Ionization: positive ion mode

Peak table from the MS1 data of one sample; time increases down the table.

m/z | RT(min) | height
610.580 | 16.25 | 6.4e1
624.586 | 16.25 | 5.0e1
229.129 | 16.25 | 2.8e1
215.123 | 16.25 | 2.0e1
182.185 | 16.25 | 1.9e1
799.647 | 16.25 | 1.7e1
761.540 | 16.25 | 1.3e1
662.603 | 16.26 | 6.4e1
688.603 | 16.26 | 5.1e1
674.599 | 16.26 | 4.7e1
522.464 | 16.26 | 4.6e1
617.529 | 16.26 | 3.8e1
482.432 | 16.26 | 2.7e1
547.451 | 16.26 | 2.0e1
441.287 | 16.27 | 3.5e1
562.484 | 16.28 | 6.3e1
552.503 | 16.29 | 7.5e1
607.553 | 16.29 | 5.4e1
656.565 | 16.29 | 3.4e1
687.586 | 16.29 | 2.8e1
528.499 | 16.29 | 2.2e1
243.872 | 16.29 | 1.8e1
456.431 | 16.29 | 1.1e1
567.518 | 16.29 | 5.6e1
338.325 | 16.29 | 3.6e1
546.457 | 16.29 | 3.2e1
273.154 | 16.29 | 3.0e1
520.453 | 16.29 | 2.8e1
507.427 | 16.29 | 1.8e1
576.502 | 16.30 | 6.1e1
633.560 | 16.30 | 5.3e1
337.312 | 16.30 | 5.1e1
589.491 | 16.30 | 3.5e1
319.285 | 16.30 | 3.3e1
684.585 | 16.30 | 3.3e1
715.143 | 16.30 | 1.4e1
630.549 | 16.31 | 5.5e1
597.537 | 16.31 | 5.4e1
652.598 | 16.31 | 5.2e1
635.571 | 16.31 | 4.8e1
